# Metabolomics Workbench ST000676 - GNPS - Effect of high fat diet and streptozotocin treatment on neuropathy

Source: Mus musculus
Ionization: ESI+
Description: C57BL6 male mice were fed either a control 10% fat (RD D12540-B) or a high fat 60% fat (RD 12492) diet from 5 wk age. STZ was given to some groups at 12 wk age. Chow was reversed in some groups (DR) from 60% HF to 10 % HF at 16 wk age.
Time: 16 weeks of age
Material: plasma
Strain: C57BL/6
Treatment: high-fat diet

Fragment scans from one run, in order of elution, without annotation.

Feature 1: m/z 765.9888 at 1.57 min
dominant [> 30 %]	518.3212
intermediate [5–30 %]	459.2462, 519.3264, 765.9837

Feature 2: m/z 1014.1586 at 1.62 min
dominant [> 30 %]	518.3215, 519.3246, 1014.1558
intermediate [5–30 %]	459.2478, 460.2522

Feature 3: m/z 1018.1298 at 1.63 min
dominant [> 30 %]	1018.1356
intermediate [5–30 %]	184.0725, 496.3372, 497.3417, 522.3550, 523.3583
minor [≤ 5 %]	478.3265, 510.3557, 518.3206, 625.4564

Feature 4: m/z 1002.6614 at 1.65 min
dominant [> 30 %]	991.6738, 1002.6603
intermediate [5–30 %]	496.3397, 518.3201, 992.6764

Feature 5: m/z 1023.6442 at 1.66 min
dominant [> 30 %]	1023.6560
intermediate [5–30 %]	496.3391
minor [≤ 5 %]	104.1071, 478.3325, 497.3438, 518.3185, 528.3575, 775.9972, 776.4936, 1020.3780

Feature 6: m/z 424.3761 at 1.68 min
dominant [> 30 %]	239.1483, 407.3348
intermediate [5–30 %]	89.0602, 133.0850, 177.1101

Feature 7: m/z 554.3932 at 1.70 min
dominant [> 30 %]	496.3392
intermediate [5–30 %]	184.0729, 478.3294, 554.3936

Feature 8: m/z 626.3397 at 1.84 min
dominant [> 30 %]	485.2637, 544.3370, 626.3370
intermediate [5–30 %]	463.2202, 566.3236, 568.3384

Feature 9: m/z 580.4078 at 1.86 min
dominant [> 30 %]	522.3557
intermediate [5–30 %]	184.0731, 504.3448, 580.4073

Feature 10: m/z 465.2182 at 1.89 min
dominant [> 30 %]	220.1254, 235.1475, 331.1464, 465.2213
intermediate [5–30 %]	119.0863, 197.0744, 223.1466, 237.1638, 281.1084, 313.1346

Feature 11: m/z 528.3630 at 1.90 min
dominant [> 30 %]	487.2026, 528.3630
intermediate [5–30 %]	328.2059, 329.2082, 469.2912
minor [≤ 5 %]	104.1081, 133.0869, 219.0540, 327.2026, 425.2659

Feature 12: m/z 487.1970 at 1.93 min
dominant [> 30 %]	487.1999
intermediate [5–30 %]	219.0531, 353.1238
minor [≤ 5 %]	428.2702, 428.2901, 429.2399, 438.2372

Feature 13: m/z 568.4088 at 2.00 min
dominant [> 30 %]	510.3563
intermediate [5–30 %]	184.0730, 492.3444, 568.4099

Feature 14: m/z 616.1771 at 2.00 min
dominant [> 30 %]	616.1769
intermediate [5–30 %]	557.1617
minor [≤ 5 %]	133.0855, 415.2546, 416.2574, 417.2603, 451.2212, 498.1529, 534.3419, 554.3138

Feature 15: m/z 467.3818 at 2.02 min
dominant [> 30 %]	467.3860
intermediate [5–30 %]	59.0630, 404.3645, 432.3471
minor [≤ 5 %]	239.1441, 361.3192, 375.2660, 379.2423, 389.3146, 450.3649

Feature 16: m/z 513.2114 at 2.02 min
dominant [> 30 %]	457.1507, 513.2153
intermediate [5–30 %]	104.1062, 184.0745, 185.0745, 186.0776, 495.3540

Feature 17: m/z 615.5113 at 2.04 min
dominant [> 30 %]	415.2548, 416.2567, 533.3414, 598.4606
intermediate [5–30 %]	89.0606, 133.0854, 177.1116, 474.2690, 555.3247, 557.1679

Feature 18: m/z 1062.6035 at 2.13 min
dominant [> 30 %]	532.3354, 1062.6132
intermediate [5–30 %]	531.3710, 553.2552, 554.2576

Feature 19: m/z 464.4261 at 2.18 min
dominant [> 30 %]	88.1131, 171.1381, 292.2976, 464.4319
intermediate [5–30 %]	310.3070, 390.2729, 446.3000, 446.3199, 447.3118
minor [≤ 5 %]	447.3541

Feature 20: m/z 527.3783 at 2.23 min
dominant [> 30 %]	527.3792
intermediate [5–30 %]	184.0725, 185.0749, 186.0771, 510.1863
minor [≤ 5 %]	187.0799, 454.1269, 457.1522, 509.3678, 510.4070

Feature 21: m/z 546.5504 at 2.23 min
dominant [> 30 %]	341.3049, 487.2790
intermediate [5–30 %]	146.9812

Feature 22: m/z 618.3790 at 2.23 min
dominant [> 30 %]	618.3772
intermediate [5–30 %]	88.1130
minor [≤ 5 %]	531.2740, 559.1663

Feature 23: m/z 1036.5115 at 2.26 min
dominant [> 30 %]	531.2730, 548.2973, 1036.5138
intermediate [5–30 %]	546.3489, 547.3506
minor [≤ 5 %]	397.2013, 548.3661

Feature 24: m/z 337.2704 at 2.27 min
dominant [> 30 %]	59.0623, 296.1996, 337.2745
intermediate [5–30 %]	279.0896
minor [≤ 5 %]	95.0859, 245.2177, 263.2332, 295.1965, 314.2094

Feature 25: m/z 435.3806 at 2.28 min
dominant [> 30 %]	435.3802
intermediate [5–30 %]	59.0624, 165.0303, 183.0371, 229.0045
minor [≤ 5 %]	346.0122, 353.1515, 379.1017, 418.2336, 418.3413

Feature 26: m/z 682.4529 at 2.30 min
dominant [> 30 %]	554.3350, 622.3360, 682.4509
intermediate [5–30 %]	104.1085, 262.0803, 543.3428, 554.8376, 562.3185, 623.3359
minor [≤ 5 %]	487.2805

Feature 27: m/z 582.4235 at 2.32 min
dominant [> 30 %]	524.3701
intermediate [5–30 %]	184.0727, 506.3605, 582.4241

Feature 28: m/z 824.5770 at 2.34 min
dominant [> 30 %]	546.3535, 824.5746
intermediate [5–30 %]	465.2342, 487.2807, 568.3358

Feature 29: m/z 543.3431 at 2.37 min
dominant [> 30 %]	543.3448
intermediate [5–30 %]	104.1074, 506.3585, 513.8058
minor [≤ 5 %]	240.0998, 341.3058, 459.2198, 506.2946, 507.3601, 514.3080

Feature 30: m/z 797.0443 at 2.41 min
dominant [> 30 %]	524.3721, 546.3538
intermediate [5–30 %]	487.2772, 525.3732, 547.3565, 797.0370

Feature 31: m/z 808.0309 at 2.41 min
dominant [> 30 %]	546.3542
intermediate [5–30 %]	487.2794, 547.3572, 808.0347

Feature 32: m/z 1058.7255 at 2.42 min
dominant [> 30 %]	1047.7374, 1058.7218
intermediate [5–30 %]	524.3719, 546.3521, 1048.7397

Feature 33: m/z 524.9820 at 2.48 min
dominant [> 30 %]	104.1073, 184.0726, 185.0757, 507.3641
intermediate [5–30 %]	86.0975, 105.1106, 124.9998, 341.3058, 342.3090, 506.3606

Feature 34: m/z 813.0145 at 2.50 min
dominant [> 30 %]	813.0187
intermediate [5–30 %]	104.1072, 184.0738, 524.3710, 525.3819, 530.3781, 546.3539
minor [≤ 5 %]	506.3577, 531.3910, 548.3738

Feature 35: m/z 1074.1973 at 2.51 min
dominant [> 30 %]	1074.1976
intermediate [5–30 %]	524.3685, 546.3544
minor [≤ 5 %]	525.3777, 547.3563, 548.3704, 550.3883, 551.3945, 1069.7126, 1070.7390

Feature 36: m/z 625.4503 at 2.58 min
dominant [> 30 %]	625.4507
intermediate [5–30 %]	524.3854
minor [≤ 5 %]	59.0636, 104.1059, 184.0769, 343.2005, 505.3156, 524.3520, 538.3886, 563.3061

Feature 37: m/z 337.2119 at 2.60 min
dominant [> 30 %]	59.0626, 337.2127
minor [≤ 5 %]	279.1009

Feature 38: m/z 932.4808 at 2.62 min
dominant [> 30 %]	637.3051, 654.3311
intermediate [5–30 %]	581.2407, 932.4833

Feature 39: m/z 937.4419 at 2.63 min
dominant [> 30 %]	301.1405, 659.2866, 937.4390
minor [≤ 5 %]	637.3037

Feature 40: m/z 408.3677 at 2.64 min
dominant [> 30 %]	195.1230, 391.3433, 408.3705
intermediate [5–30 %]	89.0607, 133.0860, 177.1125
minor [≤ 5 %]	151.0966

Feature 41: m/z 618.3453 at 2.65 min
dominant [> 30 %]	88.1127, 531.2737
intermediate [5–30 %]	397.2018, 559.1629
minor [≤ 5 %]	119.0839

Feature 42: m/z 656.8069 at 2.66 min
dominant [> 30 %]	581.2437, 583.2487, 637.3065, 639.3120, 640.3156, 656.8095
intermediate [5–30 %]	582.2488, 584.2494, 638.3101, 654.3348

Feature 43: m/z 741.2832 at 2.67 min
dominant [> 30 %]	659.2873, 741.2851

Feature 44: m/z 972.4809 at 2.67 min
dominant [> 30 %]	637.3060, 654.3336, 972.4833
intermediate [5–30 %]	581.2431, 638.3116, 655.3405

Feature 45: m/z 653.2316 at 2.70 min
dominant [> 30 %]	581.2321, 636.2944, 637.3015
intermediate [5–30 %]	184.0688, 184.0802, 525.1640, 616.1852, 636.3202, 638.3016
minor [≤ 5 %]	375.3273

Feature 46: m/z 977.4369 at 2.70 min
dominant [> 30 %]	659.2882, 977.4382
intermediate [5–30 %]	660.2860

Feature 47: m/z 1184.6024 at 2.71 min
dominant [> 30 %]	531.2740, 1184.6006
intermediate [5–30 %]	397.2009, 548.3008, 637.3056
minor [≤ 5 %]	654.3312

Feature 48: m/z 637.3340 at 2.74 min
dominant [> 30 %]	525.1813, 581.2430
intermediate [5–30 %]	337.0240, 393.0868, 469.1167

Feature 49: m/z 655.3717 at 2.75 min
dominant [> 30 %]	582.2465, 638.3080
intermediate [5–30 %]	526.1837, 581.2434

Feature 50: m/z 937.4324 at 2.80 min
dominant [> 30 %]	659.2834, 937.4383
intermediate [5–30 %]	301.1403

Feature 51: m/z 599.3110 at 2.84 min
dominant [> 30 %]	531.2728, 599.3094
intermediate [5–30 %]	69.0468, 119.0842, 397.2068, 582.4734
minor [≤ 5 %]	107.0716, 263.1295, 304.2939, 320.3139

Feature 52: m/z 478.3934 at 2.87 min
dominant [> 30 %]	88.1125
intermediate [5–30 %]	59.0637, 167.9905, 346.3049, 377.2015, 404.2230, 437.1967
minor [≤ 5 %]	267.0113, 443.2452, 461.3443

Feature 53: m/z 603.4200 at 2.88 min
dominant [> 30 %]	325.2701

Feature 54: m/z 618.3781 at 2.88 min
dominant [> 30 %]	618.3737
intermediate [5–30 %]	88.1124, 531.2777, 559.1805
minor [≤ 5 %]	88.0741, 400.1855, 501.3138, 560.3544, 560.3773, 616.4189

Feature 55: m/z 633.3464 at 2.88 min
dominant [> 30 %]	616.1796, 633.3400
intermediate [5–30 %]	498.1531, 571.1798
minor [≤ 5 %]	59.0622, 102.1264, 103.0865, 557.1626, 560.1570, 615.1641

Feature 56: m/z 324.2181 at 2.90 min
dominant [> 30 %]	324.2202
intermediate [5–30 %]	149.0214, 205.0826, 279.1533, 279.1733
minor [≤ 5 %]	59.0568, 97.0651, 283.1519, 289.1649, 307.1733

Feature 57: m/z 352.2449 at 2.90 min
dominant [> 30 %]	74.0972, 352.2431
intermediate [5–30 %]	279.0898, 335.2864
minor [≤ 5 %]	149.0290, 279.1041, 299.2819

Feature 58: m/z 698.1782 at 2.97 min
dominant [> 30 %]	638.1545, 698.1790
intermediate [5–30 %]	521.1366, 594.1718, 638.3066, 656.1677

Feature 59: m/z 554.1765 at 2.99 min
dominant [> 30 %]	355.0693, 371.0999
intermediate [5–30 %]	207.0280, 223.0640, 267.0021, 281.0473, 420.1881, 537.1597, 537.4399, 554.1756

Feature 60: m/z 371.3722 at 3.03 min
dominant [> 30 %]	59.0620, 88.1114, 268.9768, 355.0682, 371.3759
intermediate [5–30 %]	129.0543, 166.9530, 266.9988, 326.3315, 353.3169

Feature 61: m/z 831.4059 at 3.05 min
dominant [> 30 %]	553.2555
intermediate [5–30 %]	301.1414, 831.4098

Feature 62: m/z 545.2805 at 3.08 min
dominant [> 30 %]	435.1687, 545.2808
intermediate [5–30 %]	183.0408, 229.0011, 379.1089

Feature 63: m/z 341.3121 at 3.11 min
dominant [> 30 %]	59.0628, 301.1408, 341.3117
intermediate [5–30 %]	229.0419
minor [≤ 5 %]	152.0646

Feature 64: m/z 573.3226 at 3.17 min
dominant [> 30 %]	573.3224
intermediate [5–30 %]	119.0868, 133.1026, 161.1312, 263.1302, 556.3017
minor [≤ 5 %]	295.1297, 411.1796, 511.1859, 511.2056

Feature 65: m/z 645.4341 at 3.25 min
dominant [> 30 %]	301.1393, 645.4405
intermediate [5–30 %]	367.2806
minor [≤ 5 %]	301.0784

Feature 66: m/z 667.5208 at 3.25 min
dominant [> 30 %]	667.5167
intermediate [5–30 %]	309.2086, 323.2248, 607.4914
minor [≤ 5 %]	327.2186, 341.2393, 383.2448

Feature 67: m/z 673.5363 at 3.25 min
dominant [> 30 %]	329.2415, 673.5336
intermediate [5–30 %]	367.2809, 389.2599

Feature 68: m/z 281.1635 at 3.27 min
dominant [> 30 %]	149.0225, 150.0259, 151.0281
intermediate [5–30 %]	206.0884, 207.0917, 281.1641

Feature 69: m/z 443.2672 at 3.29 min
dominant [> 30 %]	309.2082, 323.2260, 443.2618
intermediate [5–30 %]	383.2469
minor [≤ 5 %]	324.2273

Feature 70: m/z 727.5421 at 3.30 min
dominant [> 30 %]	667.5164
intermediate [5–30 %]	309.2089, 383.2478, 443.2664, 727.5313
minor [≤ 5 %]	323.2292

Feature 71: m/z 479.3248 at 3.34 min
dominant [> 30 %]	88.1124, 479.3231
intermediate [5–30 %]	59.0619, 89.1155, 443.3759, 461.3794
minor [≤ 5 %]	140.0729, 338.2052, 383.2554

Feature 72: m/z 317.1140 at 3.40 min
dominant [> 30 %]	317.1179
intermediate [5–30 %]	168.9401, 256.9641
minor [≤ 5 %]	71.0880, 85.1035, 88.1115, 98.9790, 128.9532, 210.9915, 282.2489

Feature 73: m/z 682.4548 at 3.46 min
dominant [> 30 %]	682.4534
intermediate [5–30 %]	59.0623, 531.2671, 637.3389, 665.3591
minor [≤ 5 %]	119.0843, 133.0631, 581.2639, 622.1764, 665.3019

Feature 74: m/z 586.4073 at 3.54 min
dominant [> 30 %]	569.3834, 586.4135
intermediate [5–30 %]	119.0838, 135.0815, 273.2542
minor [≤ 5 %]	281.1419

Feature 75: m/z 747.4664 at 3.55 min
dominant [> 30 %]	506.1877, 618.3197, 674.3857
intermediate [5–30 %]	177.0920, 276.1014, 544.2476, 562.2510, 600.3004, 730.4326, 730.4727

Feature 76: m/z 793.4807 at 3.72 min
dominant [> 30 %]	219.1729, 793.4753
intermediate [5–30 %]	163.1105, 304.0925, 322.1009, 484.2089, 524.2732, 540.2752, 646.3145, 759.4858

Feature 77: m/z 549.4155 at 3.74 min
dominant [> 30 %]	489.2551, 532.2828, 549.4185
intermediate [5–30 %]	119.0816, 133.0656, 177.1114, 221.1411, 317.1061, 540.9029
minor [≤ 5 %]	423.3377

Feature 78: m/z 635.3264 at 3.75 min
dominant [> 30 %]	635.3254
intermediate [5–30 %]	467.1391, 523.2001, 579.2547, 579.2791
minor [≤ 5 %]	163.1110, 219.1728, 335.1820, 361.0943, 618.1810

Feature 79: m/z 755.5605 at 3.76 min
dominant [> 30 %]	480.2775, 498.2880, 738.5298, 755.5616
intermediate [5–30 %]	337.2524, 355.2627, 462.2671

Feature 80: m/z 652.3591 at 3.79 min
dominant [> 30 %]	635.3224
intermediate [5–30 %]	523.1996, 579.2612, 652.3529

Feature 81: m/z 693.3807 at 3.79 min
dominant [> 30 %]	693.3779
intermediate [5–30 %]	302.1444, 413.2653, 414.2691, 415.2724
minor [≤ 5 %]	59.0622, 301.1387, 303.1476, 633.1682

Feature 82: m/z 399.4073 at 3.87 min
dominant [> 30 %]	59.0630, 399.4071
intermediate [5–30 %]	199.0793, 203.0708, 203.1112, 299.1550, 317.1136, 341.3510, 381.3070
minor [≤ 5 %]	88.1108

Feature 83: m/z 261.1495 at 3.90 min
dominant [> 30 %]	98.9743, 158.9934, 160.0000, 160.0312, 220.0594
intermediate [5–30 %]	85.0688, 99.9881, 159.0316, 201.0307, 219.9118

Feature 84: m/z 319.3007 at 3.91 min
dominant [> 30 %]	319.3033
intermediate [5–30 %]	67.0568, 98.9745, 240.9893, 301.2957
minor [≤ 5 %]	81.0677, 95.0879, 135.1156, 137.1279, 256.8894

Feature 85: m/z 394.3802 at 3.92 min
dominant [> 30 %]	59.0634, 149.0222, 150.0259, 151.0272, 394.3788
intermediate [5–30 %]	152.0298, 169.0400, 170.0395, 244.9692, 282.1668

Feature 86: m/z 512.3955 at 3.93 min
dominant [> 30 %]	379.3528, 421.3674, 467.3790, 495.3691, 512.3940
intermediate [5–30 %]	323.3321, 335.3331, 433.3668, 449.3620, 477.3670

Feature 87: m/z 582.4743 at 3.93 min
dominant [> 30 %]	582.4743
intermediate [5–30 %]	88.1119, 302.1513, 565.3667, 565.3938
minor [≤ 5 %]	192.1545, 301.1439, 398.8397, 477.3593, 565.4791

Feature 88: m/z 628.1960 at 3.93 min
dominant [> 30 %]	355.0687, 371.1017, 628.1897
intermediate [5–30 %]	223.0628, 266.9989, 281.0514, 297.0809, 341.0180, 429.0894, 445.1228

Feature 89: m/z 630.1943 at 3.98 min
dominant [> 30 %]	357.0675, 371.1001, 373.0987, 630.1927
intermediate [5–30 %]	223.0638, 355.0700, 356.0704, 372.1024, 431.0897, 447.1180

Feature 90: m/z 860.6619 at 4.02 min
dominant [> 30 %]	801.4704, 860.6595
intermediate [5–30 %]	677.4769, 842.5909
minor [≤ 5 %]	184.0733, 843.6288, 843.6539

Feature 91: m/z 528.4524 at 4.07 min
dominant [> 30 %]	493.3920, 528.4482
intermediate [5–30 %]	88.1129, 89.1158, 174.1478, 229.1438, 339.2902
minor [≤ 5 %]	170.9695, 511.3476, 511.3891

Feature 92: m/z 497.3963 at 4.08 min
dominant [> 30 %]	497.3939
intermediate [5–30 %]	59.0623
minor [≤ 5 %]	184.0715, 185.0833, 301.1460, 377.1182, 415.2720, 420.3653, 479.3299, 480.2929

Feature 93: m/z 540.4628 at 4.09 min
dominant [> 30 %]	102.1273, 540.4564
intermediate [5–30 %]	253.1095, 523.4764
minor [≤ 5 %]	165.0895, 496.3322, 505.4564, 523.3790, 523.4061, 523.4290

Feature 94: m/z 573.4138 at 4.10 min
dominant [> 30 %]	573.4059
intermediate [5–30 %]	59.0613, 161.1331
minor [≤ 5 %]	119.0834, 133.1021, 263.1294, 295.1517, 439.2343, 556.2833, 556.4449

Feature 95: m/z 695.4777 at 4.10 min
dominant [> 30 %]	580.5366
intermediate [5–30 %]	219.1737, 678.4487, 695.4720

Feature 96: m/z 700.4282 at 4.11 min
dominant [> 30 %]	700.4302
intermediate [5–30 %]	640.1617, 659.2747
minor [≤ 5 %]	482.2681, 580.5342, 596.1676, 638.1771, 639.1572, 658.1655, 659.2959

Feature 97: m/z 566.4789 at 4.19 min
dominant [> 30 %]	369.3507, 566.4760
intermediate [5–30 %]	88.1124, 479.3755

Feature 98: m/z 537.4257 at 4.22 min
dominant [> 30 %]	537.4264
intermediate [5–30 %]	59.0623
minor [≤ 5 %]	282.0482, 479.3763, 504.1142

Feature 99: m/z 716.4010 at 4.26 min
dominant [> 30 %]	565.3011, 614.1788, 699.3754, 716.4041
intermediate [5–30 %]	119.0843, 431.2270, 563.2838
minor [≤ 5 %]	285.1729, 497.2100, 656.1431

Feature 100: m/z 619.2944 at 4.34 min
dominant [> 30 %]	619.2924
intermediate [5–30 %]	589.2841
minor [≤ 5 %]	117.0101, 417.2235, 473.2899, 533.2283, 560.1688, 563.2252
